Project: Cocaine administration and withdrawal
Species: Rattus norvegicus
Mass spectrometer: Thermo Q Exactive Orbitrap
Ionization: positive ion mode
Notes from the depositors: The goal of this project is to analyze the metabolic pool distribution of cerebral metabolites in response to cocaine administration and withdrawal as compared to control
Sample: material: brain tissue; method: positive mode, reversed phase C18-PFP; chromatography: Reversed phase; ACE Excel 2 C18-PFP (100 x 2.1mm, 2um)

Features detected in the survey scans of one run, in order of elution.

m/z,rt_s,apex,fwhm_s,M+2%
94.6,278,5.1e4,4,-
528.1,278,3.5e4,3,-
663.4,278,2.9e4,3,-
539.1,278,2.7e4,3,-
986.9,278,9.5e4,1,-
550.5,279,3.8e4,4,-
216.3,279,3.6e4,5,-
545.3,279,3.6e4,2,-
554.0,279,2.7e4,3,-
566.4,279,3.9e4,3,-
705.1,279,3.8e4,2,-
927.3,279,3.2e4,4,-
561.0,279,2.9e4,2,-
92.6,280,5.4e4,2,-
573.2,280,4.1e4,2,-
567.9,280,4.1e4,3,-
568.6,280,2.8e4,3,-
993.0,280,3.4e4,4,-
585.6,281,5.1e4,2,-
591.5,281,3.3e4,3,-
603.1,281,7.4e4,2,-
594.5,281,6.1e4,2,25
577.1,281,5.9e4,3,-
600.4,281,3.9e4,2,-
261.2,281,3.7e4,3,-
611.0,281,3.1e4,3,-
584.6,281,2.8e4,4,-
598.0,282,4.5e4,2,-
610.2,282,4.1e4,2,-
602.1,282,3.2e4,3,-
316.3,282,2.8e4,2,-
101.2,282,2.7e4,9,-
601.4,282,2.7e4,2,-
612.0,282,4.5e4,4,-
255.3,282,4.2e4,4,-
208.7,282,3.6e4,5,-
613.7,282,3.5e4,3,-
177.1,282,3.4e4,5,-
518.1,282,2.7e4,3,-
615.8,282,6.2e4,2,-
622.5,282,3.9e4,2,-
172.3,282,3.0e4,7,-
629.4,282,2.9e4,2,-
630.2,283,3.9e4,3,-
631.6,283,3.6e4,3,-
536.3,283,3.0e4,2,-
933.0,283,7.3e4,3,-
146.2,283,2.7e4,9,-
395.5,284,8.3e4,3,-
379.1,284,5.4e4,2,-
908.0,284,4.8e4,3,-
645.5,284,4.2e4,2,-
808.4,284,4.0e4,3,-
212.3,284,3.6e4,5,-
401.4,284,3.9e4,3,-
651.2,284,3.0e4,2,-
539.5,284,2.7e4,3,-
951.4,285,3.9e4,1,-
554.0,285,3.5e4,3,-
905.2,285,4.7e4,2,-
919.5,285,4.0e4,1,-
883.4,285,3.9e4,3,-
565.0,285,2.9e4,4,-
994.2,286,6.0e4,3,-
967.0,286,5.0e4,2,-
228.3,286,4.9e4,3,-
929.5,286,4.2e4,3,-
979.2,286,3.7e4,3,-
894.7,286,4.9e4,1,-
94.4,286,4.1e4,6,-
208.3,286,3.2e4,10,-
981.1,287,5.1e4,4,-
955.6,287,9.8e4,3,-
255.2,288,3.3e4,2,-
207.2,288,2.9e4,4,-
984.2,288,9.7e4,4,-
980.2,288,8.3e4,5,-
915.6,288,6.5e4,3,-
204.2,288,4.5e4,8,-
991.8,289,8.8e4,3,-
974.1,289,6.2e4,3,-
933.4,289,5.5e4,3,-
922.9,289,5.5e4,3,-
956.7,289,4.9e4,2,-
962.0,289,7.6e4,3,-
988.1,289,7.5e4,3,-
928.5,289,6.2e4,4,-
999.7,289,6.1e4,1,-
966.2,289,5.8e4,4,-
945.4,289,3.5e4,4,-
989.5,289,3.0e4,4,-
863.3,289,2.9e4,3,-
988.8,290,9.1e4,3,-
931.0,290,4.8e4,3,-
975.0,290,1.0e5,3,-
952.0,290,9.7e4,3,-
887.3,290,9.2e4,3,-
935.0,290,7.8e4,2,-
936.5,290,7.3e4,4,-
955.3,290,6.9e4,3,-
